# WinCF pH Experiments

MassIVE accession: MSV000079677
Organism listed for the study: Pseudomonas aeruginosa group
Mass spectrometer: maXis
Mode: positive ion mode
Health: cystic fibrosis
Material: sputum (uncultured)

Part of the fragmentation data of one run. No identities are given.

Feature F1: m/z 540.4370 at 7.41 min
large: m/z 270.2742; 133.0841
medium: m/z 184.0739; 297.1628; 270.3172; 327.1997; 139.0731; 271.2054; 137.1296; 258.2767; 329.2011; 464.3741; 289.2177; 108.9123; 191.1195; 341.2544; 141.0893; 180.0375; 383.3087; 515.1934; 327.2492; 95.8849

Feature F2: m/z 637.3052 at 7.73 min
large: m/z 581.2436; 525.1781; 582.2501; 637.3044
medium: m/z 583.2448; 184.0728; 305.2449; 321.2408; 337.0162; 469.1137; 126.0529; 180.0673; 319.2625; 209.1031; 459.2704; 229.1628; 322.3243; 337.2790; 525.2276; 219.1785; 295.1149; 327.1708

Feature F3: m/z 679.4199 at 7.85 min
large: m/z 184.0735; 679.4171
medium: m/z 204.0886; 490.2472; 365.3033; 125.0003; 395.2713; 340.2882; 146.9793; 637.3062; 186.0728; 423.9060; 314.2820; 379.2999; 626.4489; 193.1175; 435.1857; 130.0476; 229.1539; 267.1199; 313.2638; 191.1036

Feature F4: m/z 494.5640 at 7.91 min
large: m/z 494.5637
medium: m/z 322.3414; 184.0722; 419.0044; 261.0724; 242.2813; 120.0840; 128.1546; 184.1065; 189.1600; 156.0134; 282.3263; 323.3623; 457.2190; 135.0614
small: m/z 197.0401; 286.3081; 298.7093; 339.2162; 234.1240; 336.3521; 386.8197

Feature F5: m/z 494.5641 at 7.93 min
large: m/z 494.5653
medium: m/z 184.0720; 434.4678; 207.0842; 140.1489; 418.1991; 206.0528; 490.9552; 253.1901; 264.2488; 408.9944; 264.2811; 216.0319; 478.1046; 340.3520; 202.1199; 217.0703; 282.3228
small: m/z 186.2135; 141.0174; 149.1001; 412.1723

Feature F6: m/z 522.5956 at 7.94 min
large: m/z 522.5945
medium: m/z 184.0749; 348.3591; 339.2894; 249.1860; 337.2202; 319.1946; 217.0967; 340.0367; 155.0069; 519.3531; 362.1921; 339.2052; 364.7578; 327.2172; 349.3610; 424.3515; 295.3246; 299.2763; 302.2168; 345.2062; 520.5808

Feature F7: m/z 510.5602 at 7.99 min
large: m/z 510.5572
medium: m/z 493.5472; 254.2843; 282.3141; 336.3574; 245.3008; 500.2165; 464.4084; 104.1062; 207.1298; 250.2444; 430.8126; 121.1055; 248.1170; 223.0590; 389.3568; 169.0564; 495.4930; 258.2750; 184.0713; 286.3148; 465.5357

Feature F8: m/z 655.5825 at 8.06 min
large: m/z 339.2851; 372.2926
medium: m/z 340.2901; 284.2934; 373.2923; 250.7478; 339.3649; 591.5250; 347.2551; 349.2731; 364.2870; 197.0316; 323.6741; 337.3113; 583.2485; 225.1927; 256.0764; 287.3245; 341.2926; 274.0873; 282.7905; 370.9987

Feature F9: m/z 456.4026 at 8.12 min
large: m/z 456.4026; 397.3336; 454.4952; 144.1012
medium: m/z 226.2502; 298.2553; 97.1000; 240.2680; 193.1255; 438.3421; 436.4865; 184.2062; 109.1011; 146.1176; 202.2132; 173.1438; 149.1341; 98.1029; 299.2557; 85.0291; 235.0129; 123.1153

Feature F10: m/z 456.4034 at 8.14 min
large: m/z 456.3986; 454.4958
medium: m/z 144.1007; 298.2556; 397.3456; 198.2166; 172.0732; 398.3184; 252.2770; 132.1024; 181.0487; 158.0934; 226.2528; 123.1132; 289.0999; 255.2821; 164.0366; 326.3083; 453.7193; 140.1090; 189.0207; 198.9253

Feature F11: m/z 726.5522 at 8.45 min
large: m/z 339.2875; 184.0735; 337.2715; 666.4841
medium: m/z 185.0724; 361.2715; 542.4876; 186.0762; 146.9809; 363.2983; 340.2959; 545.4532; 392.2897; 667.4862; 543.4871; 390.2752; 589.5566; 523.4788; 585.5263; 269.2285; 307.2955; 164.0080

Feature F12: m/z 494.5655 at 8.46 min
large: m/z 494.5656
small: m/z 184.0744; 298.2598; 173.0787; 300.2473; 251.1387; 161.1297; 270.3111; 450.1995; 490.6740; 297.6765; 419.2206; 279.1625; 242.2841; 254.2733; 180.1580; 211.1865; 236.2063; 254.3050; 271.3174; 389.8952; 117.8791

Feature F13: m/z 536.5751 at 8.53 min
large: m/z 536.5746
medium: m/z 283.3190; 286.3099; 109.1033; 107.0596; 138.9748; 184.0754; 300.3260; 520.5751; 253.9180; 266.1489; 534.4399; 364.1960; 492.5464; 104.1123; 137.1344; 503.4095; 195.0973; 179.1027; 183.0319; 282.3117; 408.4156

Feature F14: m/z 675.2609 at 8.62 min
large: m/z 184.0729
medium: m/z 185.0733; 110.1083; 367.0462; 631.4769; 112.1092; 123.0909; 159.0869; 424.4861; 535.5236; 337.2734; 147.1139; 136.0772; 311.2503; 374.2637; 549.3358; 207.1669; 262.2489; 279.2714; 377.2549; 464.3739; 133.0841

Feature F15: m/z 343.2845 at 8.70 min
large: m/z 184.0725; 264.2643
medium: m/z 282.2263; 284.2938; 250.2615; 152.1276; 278.1438; 105.0353; 121.0991; 208.0638; 113.1304; 236.1145; 123.1133; 203.1529; 237.2338; 139.1461; 324.3401; 219.2020; 281.2921; 215.1216; 287.2037; 201.1633

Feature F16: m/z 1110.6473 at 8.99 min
large: m/z 494.5656; 473.3165; 184.0705
medium: m/z 621.3068; 725.5463; 474.3241; 486.3683; 488.3694; 198.0908; 728.5131; 495.3036; 495.5648; 643.3170; 494.3645; 364.2610; 417.2586; 165.0949; 726.5604; 513.3160; 475.3250; 756.5096; 495.3700

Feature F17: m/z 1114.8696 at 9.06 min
large: m/z 494.5650
medium: m/z 495.5728; 496.5804; 705.5784; 184.0787; 229.1328; 411.3784; 495.3040; 754.5487; 430.3724; 366.1264; 706.5239; 185.0818; 581.5566; 725.5623
small: m/z 492.3486; 496.6600; 793.5790; 831.7062; 443.8955; 734.5620; 489.3059

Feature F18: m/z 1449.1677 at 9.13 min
large: m/z 703.5742; 720.5984
medium: m/z 704.5825; 705.5844; 184.0717; 728.5122; 744.5801; 718.5816; 747.6025; 706.7973; 773.5578; 725.5768; 705.6721; 706.5424; 789.6290; 719.5662; 748.6195; 649.4058; 808.6158; 721.5990; 748.5239; 733.6073

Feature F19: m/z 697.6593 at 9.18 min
large: m/z 360.3224; 184.0716
medium: m/z 361.3291; 337.2706; 362.3330; 360.3813; 363.3496; 364.2628; 335.2565
small: m/z 338.2737; 184.0990; 277.1674; 332.2282; 244.2694; 279.2695; 262.2451; 162.1308; 165.1107; 163.1486; 253.7480; 296.1290; 335.3114

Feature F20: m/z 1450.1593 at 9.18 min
large: m/z 703.5724; 184.0733
medium: m/z 704.5825; 707.5400; 705.5743; 720.5879; 733.5453; 721.5951; 1107.7910; 725.6027; 124.9999; 746.6104; 756.5552; 747.6478; 692.5825; 561.5374; 161.1124; 766.5883; 585.9809; 704.7264; 722.5900; 704.6331

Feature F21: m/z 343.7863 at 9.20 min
large: m/z 184.0721; 341.3607; 264.2675
medium: m/z 185.0809; 124.9974; 265.2744; 284.2936; 247.1511; 265.9971; 187.1563; 170.0145; 340.3589; 74.0434; 245.2206; 275.0234; 240.2285; 185.1521; 225.1754; 116.1055; 189.1576; 342.1741; 256.2589

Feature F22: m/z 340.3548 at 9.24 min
large: m/z 340.3567
medium: m/z 284.2950; 124.9986; 264.2699; 161.9252; 184.0738; 215.1184; 100.0756; 185.8799; 285.2957; 97.0995; 111.1160; 296.1449; 313.3828; 253.1173; 150.0895; 295.0957; 297.2953; 262.2588; 255.7744; 155.1752
small: m/z 260.1866

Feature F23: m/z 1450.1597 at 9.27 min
large: m/z 703.5722; 704.5731
medium: m/z 706.5438; 705.5769; 184.0704; 720.5933; 736.5763; 704.6259; 185.0732; 780.5400; 647.2037; 707.5844; 718.5560; 741.5262; 727.5838; 748.5579; 718.6732; 721.5441; 735.5947; 1259.2885; 709.5580; 771.6014

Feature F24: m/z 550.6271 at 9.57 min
large: m/z 550.6216
medium: m/z 364.1777; 497.4384; 548.6015; 363.3057; 268.2947; 151.1412; 503.3478; 442.2259; 531.5469; 510.5679; 228.2334; 285.2868; 515.2849; 259.1045; 270.3131; 310.3539; 493.5507; 247.2447; 505.4193; 282.2832; 363.1731

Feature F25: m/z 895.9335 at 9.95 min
large: m/z 494.5661; 402.3760; 495.5715
medium: m/z 511.5542; 725.5583; 580.5468; 403.3737; 496.5740; 579.5223; 177.1112; 480.2518; 578.2645; 260.1557; 364.1900; 446.3330; 495.6768; 363.2172; 531.9883; 839.6436; 260.1845; 541.4379; 666.4786

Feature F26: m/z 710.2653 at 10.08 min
large: m/z 184.0727; 667.2375; 669.2365
medium: m/z 185.0771; 668.2416; 670.2396; 186.0775; 671.2441; 667.3136; 708.2616; 494.5656; 651.3236
small: m/z 706.5491; 433.1611; 493.5678; 685.2501; 707.5300; 317.2066; 126.0086; 118.1018; 146.9868; 668.3920

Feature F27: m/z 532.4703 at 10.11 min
large: m/z 532.4636; 529.4249
medium: m/z 494.5599; 156.1370; 219.1367; 324.3195; 360.1045; 485.4303; 344.3438; 456.2265; 515.5072; 389.3311; 390.3672; 216.9013; 419.2745; 139.1113; 490.4446; 530.3618; 462.4164; 494.5301; 282.3206; 441.3453

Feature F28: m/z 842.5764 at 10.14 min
large: m/z 184.0731; 494.5621
medium: m/z 124.0875; 842.5740; 438.5056; 308.1497; 788.6104; 207.1219; 185.0803; 304.1939; 269.1838; 494.3139; 783.6601; 840.6609; 523.4986; 293.2317; 496.8318; 379.1688; 125.0019; 266.1788; 338.2768; 490.4017

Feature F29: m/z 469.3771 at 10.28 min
large: m/z 451.4990; 254.2829; 193.1587; 467.5351; 255.2838; 339.3883; 232.1391; 170.1931; 327.3000; 125.0950; 215.0922; 240.2659; 244.2701; 203.1018; 404.2806; 184.0714; 272.3035; 285.1791; 286.3099; 287.1687; 335.3248; 450.5069

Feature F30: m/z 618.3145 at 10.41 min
large: m/z 521.2249; 523.2224; 333.0661; 335.0653; 522.2249
medium: m/z 315.0520; 524.2177; 334.0672; 549.5095; 299.2801; 213.1639; 131.0696; 438.4989; 306.9837; 141.1651; 147.0825; 577.2818; 352.9760; 124.0856; 280.2682; 284.2952; 369.1714

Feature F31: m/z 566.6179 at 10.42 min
large: m/z 564.6044; 282.3128; 181.0493; 520.5812; 284.2957; 408.3682; 124.0872
medium: m/z 118.0842; 310.3044; 132.0993; 492.5514; 282.2764; 464.4406; 142.1730; 511.5573; 286.3385; 350.3789; 522.5706; 105.0862; 510.5596; 521.4439; 311.3070

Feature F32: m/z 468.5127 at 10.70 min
large: m/z 468.5095
medium: m/z 254.2829; 466.5311; 450.5077; 221.1603; 226.2513; 98.1050; 257.2686; 109.1054; 465.5199; 423.5168; 68.9334; 268.2963; 282.3133; 244.2561; 287.1750; 258.2698; 99.0443; 376.2513; 433.4070; 123.0845; 162.9944

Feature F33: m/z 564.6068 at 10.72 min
large: m/z 284.2922; 564.6063; 282.3137; 510.5552; 198.2223
medium: m/z 256.2632; 522.5609; 562.5786; 283.3258; 268.3019; 285.3009; 296.3309; 520.5817; 523.5614; 548.5712; 228.2458; 258.2841; 439.5085; 165.1689; 254.2856; 310.3082; 369.1179

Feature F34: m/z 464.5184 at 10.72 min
large: m/z 464.5174
medium: m/z 193.0815; 240.2686; 285.2027; 209.0426; 462.4946; 266.2886; 270.8885; 462.5648; 153.1221; 255.2504; 312.3389; 161.0842; 328.2250; 101.0944; 184.0715; 420.2955; 425.4623; 242.2856; 298.3420; 305.1649; 238.1439

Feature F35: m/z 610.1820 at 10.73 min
large: m/z 355.0717; 282.3128; 299.0600; 239.0969; 356.0694; 283.3191
medium: m/z 149.0455; 285.0125; 520.5694; 221.0852; 268.2974; 492.5487; 167.0513; 241.0952; 590.6232; 489.0454; 147.0661; 222.0835; 281.0497; 521.5871; 373.0836; 282.0473

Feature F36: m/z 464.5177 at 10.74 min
large: m/z 464.5172
medium: m/z 462.4683; 462.4986; 268.3196; 305.2341; 254.2730; 279.1854; 296.3195; 392.4185; 242.2851; 124.0855; 266.2787; 309.1710; 175.0242; 228.2366; 258.2792; 385.2886; 283.2755; 244.2633; 322.3453; 119.0906; 365.2514

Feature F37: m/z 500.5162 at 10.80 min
large: m/z 500.5143
medium: m/z 498.5486; 497.5453; 255.2812; 479.5310; 438.5002; 287.3135; 256.2992; 459.9004; 480.5112; 230.1414; 287.1427; 379.0904; 497.6017; 249.1358; 306.2629; 280.3002; 124.0845; 262.2717; 480.7770; 154.1617; 269.3038

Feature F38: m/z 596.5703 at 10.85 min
large: m/z 282.3139; 254.2807; 492.5521; 538.5922; 594.6545
medium: m/z 493.5510; 539.5923; 283.3160; 520.5815; 399.4142; 482.5325; 268.2937; 328.3143; 464.5208; 524.1419; 593.6858; 259.2026; 506.5618; 495.5496; 153.1044; 494.4440; 507.5750

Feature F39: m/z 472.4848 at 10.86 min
large: m/z 472.4832
medium: m/z 358.3428; 375.3909; 427.2586; 164.0692; 429.2838; 144.0773; 379.2404; 380.3445; 299.7331; 456.4487; 414.3735; 288.1669; 424.4575; 129.0674; 469.5157; 221.1508; 470.4500; 454.4337; 470.3710; 277.0730; 280.3018

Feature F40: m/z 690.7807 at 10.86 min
large: m/z 690.7834; 438.5002
medium: m/z 282.3111; 242.2867; 538.5775; 510.5469; 140.1439; 166.0977; 688.7590; 327.2025; 511.5535; 482.5426; 288.1972; 424.4487; 169.1181; 253.2242; 123.0930; 123.0423; 140.0827; 149.1046; 123.1161; 436.4079

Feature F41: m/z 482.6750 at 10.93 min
large: m/z 482.6745
medium: m/z 464.6556; 480.6527
small: m/z 465.6638; 413.4491; 464.7431; 420.3294; 422.7376; 135.1626; 273.8221; 480.7367; 433.0639; 179.2292; 340.2173; 352.0640; 277.1250; 382.9199; 258.2812; 440.2175

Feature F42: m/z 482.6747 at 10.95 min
large: m/z 482.6745
medium: m/z 464.6597; 480.6615; 466.6566
small: m/z 134.8253; 179.2026; 233.1833; 367.4215; 324.1343; 215.9400; 451.7547; 269.2586; 232.1704; 363.7495; 464.7220; 112.8773; 265.7242; 380.6669; 97.1291; 151.8184; 228.8261; 369.3064

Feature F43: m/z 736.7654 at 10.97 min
large: m/z 184.1275
medium: m/z 185.1322; 607.5813; 663.6541
small: m/z 734.7935; 608.5760; 133.1282; 183.8659; 185.1594; 664.6640

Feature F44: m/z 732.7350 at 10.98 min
large: m/z 184.1284
medium: m/z 687.6475; 339.3877; 688.6603; 185.1337; 607.5764; 340.3952; 689.6505
small: m/z 551.4968; 663.6558; 125.0397; 390.4062; 178.1847; 99.0112; 109.1366; 690.6768; 729.7382; 227.2680; 263.3186; 600.6519; 714.8260; 121.1359

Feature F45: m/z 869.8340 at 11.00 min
large: m/z 207.1866; 208.1707
medium: m/z 209.1679; 150.1100; 165.1624; 124.1252; 166.1446; 204.1810
small: m/z 149.1157; 210.1738; 206.1694; 205.1718; 203.1741

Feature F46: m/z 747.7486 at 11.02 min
large: m/z 184.1286
medium: m/z 164.0582; 608.5819; 605.7277; 607.5723; 551.4984; 606.7319; 185.1339; 121.0026; 609.7089; 362.3824; 361.3879; 177.1658; 584.7052; 663.6550; 643.6891; 387.4057; 133.1263; 607.7424; 703.6761; 607.6942; 610.7758

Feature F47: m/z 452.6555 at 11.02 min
large: m/z 452.6560
medium: m/z 101.0892; 139.1674; 111.1144; 187.0989; 133.0034; 222.2077; 408.7254; 245.2639
small: m/z 375.4334; 412.7829; 207.1990; 325.2344; 449.4173; 446.0771; 324.8760; 426.0269; 275.2025; 111.1521; 450.4811

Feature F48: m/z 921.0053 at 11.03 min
large: m/z 663.6549; 261.2144; 257.2126; 260.2412; 259.1951; 258.2135; 664.6611
medium: m/z 607.5666; 255.1996; 665.6628; 685.6754; 256.1945; 262.2607; 259.2258; 686.6665; 257.2602; 663.7574; 79.0770; 161.1207; 253.2264; 664.2693; 239.2181

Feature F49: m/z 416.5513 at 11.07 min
large: m/z 369.3882; 127.1252; 135.0476; 245.3051; 145.0975; 347.3885; 325.3860; 329.2634; 294.3234; 414.4216; 195.2326; 195.1603; 249.0684; 124.1127; 301.3051; 279.1952; 327.3650; 135.1539; 300.3224; 221.2610; 311.3152; 193.2128

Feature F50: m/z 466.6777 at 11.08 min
large: m/z 466.6769
medium: m/z 464.6611
small: m/z 329.1624; 164.9388; 407.0764; 153.1201; 132.1454; 247.1957; 172.1993; 159.1689; 270.1347; 334.7732; 452.3484; 111.1483; 423.9871; 363.0612; 464.4066; 123.1534; 400.3536; 335.2208; 287.6865

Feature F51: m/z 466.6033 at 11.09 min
large: m/z 268.3365; 240.3031; 191.2062; 443.2036; 258.3137; 227.2300; 313.7223; 397.4476; 297.3676; 326.6769; 464.3950; 183.2020; 244.2959; 226.2809; 463.3569; 409.4621; 329.2437; 430.6756; 295.3315; 223.1580; 202.2549; 287.2127

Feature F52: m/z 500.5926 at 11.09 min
large: m/z 500.5925
medium: m/z 255.3188; 121.1172; 133.1043; 485.5864; 347.3298; 498.5729; 171.1432; 121.0822; 400.3817; 498.6926; 258.3231; 261.0282; 278.2616; 365.2076; 124.1097; 458.4021; 349.4225; 175.1347; 179.1031; 217.1821; 452.3698

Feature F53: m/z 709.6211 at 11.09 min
large: m/z 184.0995; 663.5518; 608.4890; 607.4793
medium: m/z 510.6700; 186.1065; 177.1372; 327.2498; 551.4108; 664.5576; 184.1450; 125.0227; 133.1064; 538.6418; 707.5984; 185.1093; 129.0714; 187.1107; 645.6387; 98.9939; 385.2412; 383.2461

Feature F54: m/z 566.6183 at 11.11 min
large: m/z 282.3129; 284.2948; 520.5762; 283.3162
medium: m/z 564.6087; 254.2800; 268.2923; 548.5665; 510.5583; 566.6235; 408.4547; 258.2817; 465.5237; 508.5724; 262.2542; 286.2985; 493.5435; 170.1888; 521.5844; 522.5615; 459.3707; 240.2642

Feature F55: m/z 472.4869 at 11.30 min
large: m/z 472.4872
medium: m/z 469.5445; 469.5118; 470.5522; 470.5189; 254.2888; 292.2310; 125.0950; 194.0271; 266.1490; 124.0877; 247.1131; 258.2792; 300.2847; 302.1339; 296.1587; 414.2734; 470.3089; 151.1434; 470.0589; 179.1746; 203.1017

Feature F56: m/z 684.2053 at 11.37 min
large: m/z 359.0275; 429.0888; 355.0698; 430.0862; 239.0954; 356.0677; 299.0592; 360.0358; 207.0331; 431.0800; 300.0568; 341.0192; 221.0848
medium: m/z 225.0449; 357.0690; 361.0302; 416.0428; 295.1004; 249.2341; 619.5194; 169.1658; 313.1190

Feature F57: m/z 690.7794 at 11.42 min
large: m/z 690.7832; 466.5293
medium: m/z 184.0739; 670.0259; 688.6007; 245.0611; 674.7628; 510.5538; 688.6983; 688.7540; 619.5192; 467.5505; 361.0313; 227.1326; 206.0926; 350.2395; 538.6040; 312.7882; 169.0435; 302.0576; 273.7516; 284.2597

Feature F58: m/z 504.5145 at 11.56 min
large: m/z 504.5154; 501.5150; 502.5226
medium: m/z 256.3091; 118.0864; 149.1367; 166.0950; 194.1214; 238.2526; 200.1962; 291.8169; 485.3781; 181.0849; 137.1299; 176.0805; 292.3061; 264.2911; 450.4947; 471.0511; 449.2804; 411.3539; 346.2969

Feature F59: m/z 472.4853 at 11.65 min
large: m/z 472.4873; 469.5403
medium: m/z 162.9944; 470.5378; 269.2974; 231.1227; 331.2895; 116.0689; 137.0856; 283.2823; 299.3212; 213.1812; 470.2401; 428.3123; 132.1001; 298.3092; 351.3010; 403.2103; 367.4392; 254.2808; 286.3065; 451.5008

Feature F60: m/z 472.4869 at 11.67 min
large: m/z 472.4876; 469.5435
medium: m/z 470.5464; 298.3097; 358.3468; 299.6829; 303.1443; 340.3271; 124.0864; 315.1772; 378.3679; 256.2903; 410.0009; 347.2523; 429.2906; 151.1438; 468.4925; 185.0980; 283.3130; 116.0746; 165.0159; 364.1134

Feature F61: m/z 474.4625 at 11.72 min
large: m/z 472.4852
medium: m/z 133.0887; 209.1084; 471.3737; 258.2949; 147.1109; 179.1052; 271.0712; 472.3563; 472.5570; 124.0853; 306.3078; 411.2280; 163.1490; 321.2396; 381.2562; 252.2355; 429.3655; 217.0584; 472.3918; 149.1315; 430.2886

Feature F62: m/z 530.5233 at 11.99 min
large: m/z 530.5246; 528.5085; 336.3297; 528.5373
medium: m/z 268.2970; 337.3206; 325.3846; 113.1446; 221.1534; 528.4367; 199.2188; 205.1228; 284.0845; 145.1000; 151.0957; 259.2822; 308.2929; 161.0858; 256.2727; 335.3925; 466.9591; 332.3343

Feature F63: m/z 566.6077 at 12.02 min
large: m/z 282.3129; 264.2675; 265.2699
medium: m/z 284.2948; 520.5737; 254.2832; 510.5583; 283.3158; 282.2717; 464.5242; 521.5768; 564.6353; 149.0243; 240.2663; 511.5655; 236.2360; 478.5416; 268.2996; 300.2902; 466.5356; 252.2661; 437.4833
